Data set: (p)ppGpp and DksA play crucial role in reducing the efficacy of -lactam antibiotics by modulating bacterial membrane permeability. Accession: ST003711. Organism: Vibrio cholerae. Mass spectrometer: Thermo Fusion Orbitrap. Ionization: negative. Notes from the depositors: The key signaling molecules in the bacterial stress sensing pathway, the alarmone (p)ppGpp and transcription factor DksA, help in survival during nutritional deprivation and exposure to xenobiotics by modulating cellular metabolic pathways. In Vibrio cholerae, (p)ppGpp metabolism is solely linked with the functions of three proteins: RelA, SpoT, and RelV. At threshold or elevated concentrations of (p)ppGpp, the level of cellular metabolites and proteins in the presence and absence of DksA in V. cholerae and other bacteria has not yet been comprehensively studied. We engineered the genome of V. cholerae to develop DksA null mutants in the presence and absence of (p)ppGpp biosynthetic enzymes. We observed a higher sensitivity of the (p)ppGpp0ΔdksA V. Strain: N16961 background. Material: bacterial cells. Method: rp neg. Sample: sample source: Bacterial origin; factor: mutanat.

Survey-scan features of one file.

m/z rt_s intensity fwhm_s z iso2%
210.9999 634 8.3e3 39 - -
90.9954 634 8.3e3 14 - -
371.2441 634 8.1e3 18 - -
145.0869 634 7.4e3 19 - -
852.4985 634 6.7e3 14 - -
563.0147 634 6.4e3 18 - -
128.9967 634 6.4e3 20 - -
499.0204 634 6.2e3 20 - -
761.5336 634 6.2e3 32 - -
581.5265 634 6.1e3 25 - -
388.9856 634 6.0e3 23 - -
356.9793 634 5.6e3 16 - -
285.0169 634 5.5e3 16 - -
695.0143 634 5.2e3 21 - -
442.1667 636 2.8e4 7 - -
355.1583 636 2.2e4 7 - -
255.2331 636 1.9e4 7 - -
651.0259 636 8.0e3 21 - -
137.0243 636 7.7e3 37 - -
246.9812 636 7.5e3 48 - -
731.5431 636 6.6e3 23 - -
356.9990 636 6.6e3 11 - -
72.9929 636 5.8e3 30 - -
545.0242 636 5.4e3 16 - -
784.5120 638 3.4e4 34 1 -
377.2730 638 1.8e4 39 - -
617.4191 638 1.3e4 21 - -
533.0049 638 8.8e3 37 - -
402.1638 638 8.7e3 7 - -
333.0181 638 8.3e3 21 - -
565.0110 638 7.0e3 16 - -
283.2643 640 1.1e4 7 - -
90.9934 640 9.4e3 27 - -
165.0192 640 6.4e3 62 - -
143.0348 640 6.3e3 28 - -
389.0051 640 6.1e3 11 - -
762.4391 641 2.6e4 9 - -
159.0661 641 6.7e3 48 - -
675.4802 641 5.9e3 14 - -
447.1436 643 3.6e4 16 1 -
311.1178 643 2.7e4 11 - -
477.3432 643 2.1e4 9 - -
396.1465 643 2.0e4 16 - -
483.2629 643 1.6e4 7 - -
369.1273 643 1.5e4 18 - -
425.1492 643 9.7e3 11 - -
441.1267 643 9.6e3 12 - -
515.1311 643 8.2e3 11 - -
371.1245 643 5.7e3 9 - -
248.9219 643 5.2e3 14 - -
309.7126 645 3.2e4 9 - -
312.6353 645 3.0e4 9 - -
183.0115 645 2.1e4 14 - -
645.3269 645 1.5e4 9 - -
312.6297 645 1.4e4 11 - -
309.7181 645 1.4e4 14 - -
77.9175 645 1.1e4 9 - -
623.3445 645 7.0e3 7 - -
431.5578 645 6.8e3 9 - -
421.1880 647 1.5e4 7 - -
311.0972 647 1.2e4 11 - -
91.0141 647 7.9e3 25 - -
311.1023 649 2.9e4 12 - -
299.2596 649 2.7e4 9 - -
311.2336 649 2.4e4 14 - -
974.6540 649 1.9e4 16 1 -
157.0505 649 6.2e3 14 - -
321.2102 650 9.5e3 11 - -
371.0144 650 7.3e3 14 - -
297.0170 650 5.9e3 16 - -
218.9886 652 1.0e4 11 - -
296.9975 652 1.0e4 89 - -
747.4553 652 7.4e3 25 - -
290.9875 652 6.1e3 64 - -
461.0049 652 5.8e3 23 - -
674.4757 654 1.6e4 25 - -
389.2101 654 7.6e3 50 - -
342.9998 654 6.7e3 46 - -
447.0273 654 6.1e3 23 - -
493.0112 654 6.0e3 14 - -
260.9969 654 5.9e3 20 - -
229.1082 654 5.8e3 16 - -
413.0045 654 5.7e3 12 - -
531.0263 654 5.4e3 16 - -
304.9868 656 9.8e3 101 - -
551.0325 656 9.5e3 62 - -
131.0712 656 7.8e3 73 - -
356.9992 656 7.0e3 14 - -
497.0242 656 7.0e3 7 - -
655.0017 656 6.7e3 18 - -
613.0295 656 6.5e3 9 - -
90.9945 656 6.3e3 25 - -
183.0074 656 6.1e3 30 - -
595.0222 656 6.0e3 14 - -
463.0220 656 5.8e3 21 - -
274.9926 656 5.8e3 18 - -
584.9979 656 5.6e3 9 - -
475.0211 656 5.4e3 18 - -
415.0210 656 5.2e3 16 - -
349.0295 656 4.9e3 14 - -
419.0129 656 4.9e3 16 - -
657.4504 657 2.8e4 25 1 -
798.4523 657 2.1e4 16 1 -
700.4921 657 1.8e4 18 1 -
725.4726 657 1.6e4 14 - -
272.9969 657 9.3e3 83 - -
354.9835 657 9.1e3 69 - -
287.0125 657 8.9e3 84 - -
468.9927 657 8.3e3 11 - -
663.0088 657 7.3e3 7 - -
563.0152 657 7.3e3 12 - -
581.0231 657 6.8e3 9 - -
702.4721 657 6.5e3 9 - -
449.0057 657 6.5e3 55 - -
529.0109 657 6.4e3 32 - -
329.0041 657 6.3e3 16 - -
399.0089 657 6.2e3 23 - -
518.9896 657 6.1e3 16 - -
631.0199 657 6.1e3 20 - -
508.9855 657 6.0e3 12 - -
734.5063 657 5.7e3 16 - -
436.9864 657 5.5e3 11 - -
178.9936 657 5.4e3 14 - -
563.0323 657 5.1e3 23 - -
728.4487 659 3.3e4 12 1 -
695.4779 659 2.9e4 39 1 -
218.9884 659 1.0e4 16 - -
988.6689 659 8.1e3 18 - -
432.9918 659 8.1e3 73 - -
479.0139 659 6.6e3 11 - -
607.0211 659 6.3e3 18 - -
565.0481 659 5.9e3 11 - -
285.0169 659 5.9e3 11 - -
579.0273 659 5.8e3 20 - -
617.0043 659 5.7e3 21 - -
615.0086 659 5.6e3 12 - -
533.0419 659 5.2e3 27 - -
663.0264 659 5.1e3 21 - -
236.9793 659 4.8e3 9 - -
321.2205 661 2.6e4 7 - -
334.9939 661 7.5e3 66 - -
361.1668 663 3.8e4 7 - -
529.3054 663 2.7e4 9 - -
335.0138 663 1.1e4 110 - -
335.1898 664 2.4e4 9 - -
136.8915 664 1.1e4 34 - -
314.9883 664 7.0e3 37 - -
553.0113 664 5.1e3 28 - -
134.8945 666 3.5e4 16 - -
325.1124 666 3.1e4 9 - -
325.2529 666 2.8e4 9 1 -
325.1291 666 1.9e4 12 - -
325.2378 666 1.7e4 14 - -
573.3315 666 1.4e4 7 - -
325.1183 666 1.1e4 18 - -
325.2440 666 9.6e3 11 - -
989.6716 666 7.7e3 12 - -
90.9951 666 6.8e3 21 - -
461.1592 668 2.8e4 12 - -
455.1423 668 8.7e3 11 - -
810.5272 668 8.1e3 34 - -
194.9243 668 8.0e3 18 - -
274.9962 668 7.7e3 66 - -
351.0451 668 6.7e3 32 - -
146.9873 668 5.7e3 35 - -
221.0043 668 4.9e3 16 - -
758.4962 670 3.3e4 16 1 -
325.2582 670 1.8e4 20 1 -
323.6307 670 1.5e4 12 - -
326.7478 670 1.4e4 14 - -
383.1429 670 1.3e4 11 - -
410.1621 670 1.2e4 18 - -
505.3328 670 9.2e3 18 - -
339.0080 670 7.4e3 39 - -
439.1649 670 7.2e3 9 - -
90.0276 670 6.2e3 14 - -
204.9894 670 4.5e3 11 - -
666.0601 672 3.0e4 14 1 -
325.1095 672 1.1e4 9 - -
142.9924 672 7.4e3 71 - -
466.9954 672 5.5e3 11 - -
369.2201 673 2.7e4 7 - -
365.0041 673 8.3e3 73 - -
269.0056 673 8.1e3 75 - -
341.1794 673 6.8e3 9 - -
429.0167 673 6.5e3 14 - -
361.0101 673 6.4e3 55 - -
401.0057 675 1.2e4 68 - -
262.9923 675 1.1e4 103 - -
113.0242 675 7.0e3 96 - -
207.1027 675 6.9e3 14 - -
157.0505 675 4.5e3 14 - -
665.4405 677 2.6e4 23 1 -
676.4566 677 2.2e4 12 1 -
435.2107 677 2.0e4 9 - -
351.0091 677 1.3e4 85 - -
761.4588 677 1.1e4 59 - -
726.4331 677 9.2e3 7 - -
850.4834 677 9.1e3 9 - -
756.5548 677 8.7e3 27 - -
